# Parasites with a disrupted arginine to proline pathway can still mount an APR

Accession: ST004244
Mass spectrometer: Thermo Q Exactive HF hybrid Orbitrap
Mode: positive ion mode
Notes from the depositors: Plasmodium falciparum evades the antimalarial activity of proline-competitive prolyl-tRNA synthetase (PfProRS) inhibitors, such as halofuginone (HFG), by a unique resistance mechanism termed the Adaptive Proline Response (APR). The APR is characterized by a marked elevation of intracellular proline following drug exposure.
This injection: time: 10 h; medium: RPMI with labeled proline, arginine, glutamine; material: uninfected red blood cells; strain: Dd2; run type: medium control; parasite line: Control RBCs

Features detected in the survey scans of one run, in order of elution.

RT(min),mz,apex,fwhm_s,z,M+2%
7.37,78.396,4.4e5,4,-,-
7.37,78.285,1.9e6,3,-,-
7.37,719.569,4.7e5,3,1,-
7.39,100.076,2.3e6,4,-,-
7.39,158.027,1.4e6,2,-,-
7.39,726.057,9.1e5,6,1,-
7.39,102.128,6.0e5,1,-,-
7.39,141.000,5.0e5,9,-,-
7.39,104.107,1.9e6,1,-,-
7.39,78.174,1.0e6,1,-,-
7.39,158.964,6.5e5,1,-,-
7.40,793.543,2.0e6,4,1,12
7.40,294.206,7.3e5,4,-,-
7.40,124.087,6.5e5,5,-,-
7.40,723.540,2.0e6,5,1,-
7.40,188.071,8.6e5,3,1,-
7.41,146.165,5.5e5,2,-,-
7.41,675.542,3.6e6,3,1,7
7.41,104.107,2.7e6,1,1,-
7.41,194.118,8.8e5,3,1,-
7.41,176.066,7.5e5,4,1,-
7.42,100.076,1.9e6,3,-,-
7.43,779.527,4.8e5,4,1,13
7.44,711.540,2.5e6,4,1,-
7.44,765.511,1.1e6,3,1,11
7.44,216.099,5.3e5,3,1,-
7.44,337.113,4.9e5,3,-,-
7.44,712.041,4.6e5,2,1,-
7.44,216.923,1.8e6,2,-,-
7.44,232.115,1.1e6,4,-,-
7.44,420.884,6.0e5,1,-,-
7.44,572.331,5.8e5,5,1,-
7.44,218.919,5.4e5,4,-,-
7.45,430.899,4.2e5,2,-,-
7.46,737.358,1.2e6,6,-,-
7.46,600.882,4.3e5,4,-,-
7.47,668.869,2.7e6,5,1,-
7.47,703.363,1.1e6,5,-,-
7.47,669.370,5.5e5,7,2,-
7.47,218.151,4.1e5,7,-,-
7.47,499.904,3.5e6,8,1,3
7.47,567.891,2.6e6,7,1,5
7.47,70.540,6.2e5,7,-,-
7.47,90.730,5.8e5,8,-,-
7.47,107.728,4.9e5,8,-,-
7.47,70.541,4.0e5,7,-,-
7.48,132.003,1.0e6,2,-,-
7.48,352.897,4.7e5,2,-,-
7.48,185.115,4.3e5,13,-,-
7.48,703.865,2.0e6,7,1,-
7.48,636.879,8.1e5,7,-,-
7.48,78.094,5.3e5,7,-,-
7.49,107.727,6.3e5,8,-,-
7.49,771.350,1.2e6,7,2,-
7.50,237.075,4.6e5,3,-,-
7.52,226.931,7.3e5,2,-,-
7.52,226.962,6.4e5,2,-,-
7.52,226.939,5.9e5,2,-,-
7.52,92.981,5.3e5,8,-,-
7.53,362.913,4.7e5,3,-,-
7.53,91.980,1.0e6,1,-,-
7.54,226.936,4.5e5,7,-,-
7.54,252.159,4.4e5,3,-,-
7.55,146.092,5.9e5,3,-,-
7.55,186.222,3.8e6,3,-,-
7.55,158.027,1.4e6,7,-,-
7.55,226.945,1.7e6,4,-,-
7.56,74.096,2.2e6,2,-,-
7.56,266.175,8.0e5,3,1,-
7.56,102.128,1.1e6,3,-,-
7.56,280.190,1.0e6,5,1,-
7.57,198.185,2.4e6,2,-,-
7.57,100.075,1.9e6,2,-,-
7.58,570.316,4.9e5,4,1,-
7.58,118.086,1.4e6,1,-,-
7.58,304.894,7.4e5,1,-,-
7.58,132.102,5.4e5,14,-,-
7.58,726.522,4.4e5,3,-,-
7.59,226.946,1.3e6,3,-,-
7.59,100.075,1.9e6,2,-,-
7.59,72.081,8.2e5,1,-,-
7.60,170.100,1.8e6,1,-,-
7.60,126.136,1.6e6,1,-,-
7.60,725.519,7.9e5,5,-,-
7.60,80.948,5.4e5,2,-,-
7.60,216.922,1.7e6,2,-,-
7.60,146.165,4.3e5,8,-,-
7.61,198.185,2.8e6,3,-,-
7.61,100.075,2.1e6,2,-,-
7.61,72.081,1.4e6,1,1,-
7.61,124.087,6.5e5,5,-,-
7.62,118.123,3.0e6,2,1,-
7.62,703.573,9.8e5,11,1,11
7.63,80.131,2.6e6,1,-,-
7.63,72.081,1.3e6,1,1,-
7.63,102.128,1.0e6,3,-,-
7.63,104.107,8.7e5,6,-,-
7.63,218.919,6.1e5,1,-,-
7.63,306.074,2.4e6,4,1,-
7.63,298.024,1.9e6,3,-,-
7.63,238.087,5.9e5,4,-,-
7.63,442.049,4.4e5,4,1,-
7.64,196.170,2.0e6,2,-,-
7.64,72.081,1.1e6,2,-,-
7.64,144.982,4.0e5,6,-,-
7.64,80.131,3.0e6,2,1,-
7.64,232.129,4.4e5,4,1,-
7.64,510.037,4.2e5,4,1,-
7.65,226.945,7.9e5,6,-,-
7.65,223.152,1.3e6,1,-,-
7.65,176.128,5.6e5,3,1,-
7.66,80.131,2.6e6,2,-,-
7.66,124.087,6.9e5,4,-,-
7.67,184.108,7.1e5,4,-,-
7.67,226.946,6.9e5,5,-,-
7.67,198.185,3.1e6,1,-,-
7.68,164.930,1.0e6,5,-,-
7.68,142.948,6.2e5,3,-,-
7.69,574.383,7.0e5,3,1,-
7.69,244.130,6.4e5,3,-,-
7.69,194.115,5.8e5,14,-,-
7.69,118.086,1.2e6,4,-,-
7.69,124.087,8.0e5,5,-,-
7.70,196.170,2.3e6,4,-,-
7.70,102.128,1.0e6,5,-,-
7.71,142.948,3.6e6,1,-,-
7.71,198.185,3.3e6,3,1,1
7.71,100.076,2.5e6,6,-,-
7.71,546.353,1.8e6,4,1,5
7.71,126.137,1.5e6,1,-,-
7.71,266.175,9.9e5,3,1,-
7.71,552.402,6.2e5,4,-,-
7.71,232.917,2.7e6,1,-,-
7.71,187.225,9.3e5,2,-,-
7.71,614.339,4.5e5,4,1,-
7.71,288.289,4.8e5,12,-,-
7.72,106.086,6.3e5,2,-,-
7.73,196.170,2.3e6,1,-,-
7.73,254.899,2.2e6,2,1,-
7.73,526.849,6.2e5,3,-,-
7.73,594.836,4.9e5,3,-,-
7.73,102.128,8.7e5,1,-,-
7.73,242.925,8.2e5,1,-,-
7.73,390.873,7.4e5,3,-,-
7.73,504.867,6.3e5,3,-,-
7.73,458.861,5.4e5,3,-,-
7.74,300.904,2.6e6,3,1,-
7.74,322.886,2.5e6,3,1,2
7.74,436.879,1.1e6,3,1,-
7.74,368.891,8.9e5,3,1,-
7.74,442.845,5.0e5,2,-,-
7.74,262.906,1.1e6,2,-,-
7.74,284.888,1.1e6,2,-,-
7.74,106.086,9.9e5,2,-,-
7.74,186.912,9.4e5,3,-,-
7.74,144.982,6.4e5,7,-,-
7.74,374.857,6.2e5,2,-,-
7.74,124.938,5.8e5,3,-,-
7.74,130.159,5.4e5,12,-,-
7.74,279.093,4.8e5,10,-,-
7.74,306.870,4.1e5,2,-,-
7.75,352.875,5.0e5,2,-,-
7.75,174.938,1.3e6,1,-,-
7.75,158.922,1.2e6,1,-,-
7.75,102.128,9.2e5,2,-,-
7.75,238.143,6.2e5,3,1,-
7.75,378.899,2.2e6,2,1,7
7.75,446.887,1.7e6,2,1,6
7.75,338.860,1.1e6,1,-,-
7.75,514.875,7.7e5,2,-,-
7.75,452.853,5.8e5,1,-,-
7.75,384.865,5.6e5,1,-,-
7.75,582.862,4.2e5,1,-,-
7.76,248.891,2.4e6,2,-,-
7.76,310.912,1.7e6,2,1,7
7.76,316.878,1.6e6,1,-,-
7.76,270.873,8.5e5,1,-,-
7.76,530.849,6.5e5,1,-,-
7.76,300.862,5.2e5,1,-,-
7.76,278.880,5.0e5,1,-,-
7.76,182.902,4.7e5,2,-,-
7.76,468.827,4.7e5,1,-,-
7.76,158.922,3.3e6,2,-,-
7.76,106.951,3.2e6,2,-,-
7.76,394.873,2.4e6,1,1,16
7.76,174.938,2.4e6,2,-,-
7.76,462.861,1.6e6,1,1,15
7.76,332.852,1.5e6,1,-,-
7.76,354.834,7.8e5,1,-,-
7.76,546.823,7.4e5,1,-,-
7.76,400.839,6.6e5,1,-,-
7.76,286.847,5.1e5,2,-,-
7.76,484.801,4.5e5,1,-,-
7.77,326.886,2.2e6,2,1,18
7.77,264.865,2.1e6,2,-,-
7.77,478.835,1.8e6,1,1,20
7.77,562.796,8.5e5,2,1,33
7.77,416.813,6.3e5,2,-,-
7.77,370.808,4.9e5,1,-,-
7.77,630.783,4.3e5,1,-,-
